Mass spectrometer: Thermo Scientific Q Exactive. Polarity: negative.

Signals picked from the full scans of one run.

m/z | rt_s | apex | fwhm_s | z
885.550 | 327 | 6.1e5 | 56 | -
127.017 | 331 | 1.7e5 | 3 | -
127.017 | 332 | 1.5e5 | 3 | -
127.017 | 338 | 1.6e5 | 4 | -
857.519 | 340 | 2.0e5 | 51 | -
127.017 | 349 | 1.6e5 | 3 | -
198.954 | 349 | 3.5e5 | 159 | -
127.017 | 352 | 1.6e5 | 3 | -
127.017 | 355 | 1.7e5 | 3 | -
326.488 | 363 | 2.0e5 | 84 | -
127.017 | 368 | 2.0e5 | 2 | -
70.965 | 369 | 1.7e5 | 12 | -
595.498 | 370 | 1.6e5 | 73 | -
768.002 | 371 | 1.7e5 | 4 | -
694.002 | 373 | 4.1e5 | 72 | -
515.327 | 374 | 2.7e5 | 35 | -
597.495 | 374 | 2.0e5 | 142 | -
730.668 | 374 | 1.6e5 | 8 | -
359.979 | 374 | 1.7e5 | 71 | -
70.965 | 376 | 1.7e5 | 9 | -
127.017 | 377 | 2.1e5 | 12 | -
372.304 | 378 | 1.6e5 | 156 | -
543.493 | 378 | 2.3e5 | 80 | -
785.670 | 379 | 2.7e5 | 4 | -
917.511 | 379 | 1.7e5 | 4 | -
642.996 | 379 | 1.7e5 | 38 | -
891.010 | 379 | 1.5e5 | 10 | -
692.671 | 380 | 2.4e5 | 46 | -
408.655 | 380 | 1.9e5 | 61 | -
70.965 | 382 | 1.6e5 | 4 | -
660.664 | 382 | 1.7e5 | 33 | -
443.991 | 383 | 2.9e5 | 52 | -
72.923 | 383 | 1.6e5 | 13 | -
802.671 | 383 | 2.7e5 | 33 | -
127.017 | 383 | 2.0e5 | 4 | -
127.017 | 385 | 1.9e5 | 1 | -
385.482 | 385 | 3.1e5 | 88 | -
659.332 | 385 | 2.4e5 | 52 | -
438.485 | 386 | 3.8e5 | 91 | -
840.669 | 386 | 2.1e5 | 25 | -
304.979 | 386 | 2.0e5 | 82 | -
127.017 | 386 | 1.9e5 | 3 | -
596.496 | 386 | 1.9e5 | 75 | -
358.981 | 387 | 6.2e5 | 119 | -
804.003 | 387 | 1.6e5 | 28 | -
544.491 | 387 | 2.2e5 | 100 | -
70.927 | 387 | 1.7e5 | 2 | -
586.664 | 387 | 1.6e5 | 24 | -
695.999 | 387 | 4.4e5 | 61 | -
659.998 | 387 | 2.0e5 | 51 | -
70.927 | 388 | 1.8e5 | 8 | -
72.963 | 389 | 1.6e5 | 28 | -
730.003 | 390 | 2.3e5 | 14 | -
127.017 | 390 | 2.2e5 | 2 | -
605.663 | 390 | 1.8e5 | 31 | -
70.927 | 391 | 1.5e5 | 2 | -
426.323 | 391 | 2.8e5 | 67 | -
127.017 | 391 | 2.2e5 | 1 | -
767.336 | 391 | 1.8e5 | 18 | -
569.995 | 391 | 1.6e5 | 66 | -
839.338 | 392 | 3.2e5 | 31 | -
837.507 | 392 | 1.6e5 | 4 | -
800.675 | 392 | 2.3e5 | 11 | -
501.654 | 393 | 2.0e5 | 43 | -
658.001 | 393 | 1.8e5 | 41 | -
732.000 | 393 | 1.7e5 | 11 | -
274.483 | 394 | 2.1e5 | 70 | -
604.997 | 394 | 1.6e5 | 14 | -
517.990 | 395 | 6.3e5 | 90 | -
658.667 | 395 | 1.9e5 | 37 | -
410.985 | 395 | 5.1e5 | 107 | -
514.661 | 395 | 1.9e5 | 28 | -
692.005 | 395 | 1.6e5 | 16 | -
553.325 | 395 | 3.1e5 | 58 | -
836.010 | 396 | 4.6e5 | 82 | -
70.927 | 396 | 1.7e5 | 5 | -
412.982 | 396 | 1.6e5 | 95 | -
275.481 | 397 | 3.4e5 | 86 | -
840.004 | 397 | 3.0e5 | 82 | -
303.980 | 397 | 1.4e6 | 133 | -
305.977 | 397 | 6.0e5 | 132 | -
766.671 | 397 | 2.5e5 | 9 | -
514.994 | 397 | 2.4e5 | 91 | -
127.017 | 397 | 2.3e5 | 11 | -
765.339 | 397 | 1.7e5 | 5 | -
425.657 | 398 | 2.2e5 | 33 | -
461.658 | 398 | 2.0e5 | 33 | -
411.984 | 398 | 6.3e5 | 96 | -
518.655 | 398 | 1.9e5 | 6 | -
434.491 | 399 | 3.6e5 | 85 | -
479.992 | 399 | 2.7e5 | 44 | -
380.489 | 399 | 2.6e5 | 96 | -
623.997 | 399 | 2.3e5 | 64 | -
406.991 | 399 | 2.1e5 | 81 | -
277.479 | 399 | 2.0e5 | 70 | -
410.652 | 399 | 2.0e5 | 16 | -
439.484 | 399 | 1.8e5 | 87 | -
946.009 | 399 | 1.7e5 | 28 | -
588.661 | 399 | 1.6e5 | 19 | -
443.325 | 399 | 1.6e5 | 34 | -
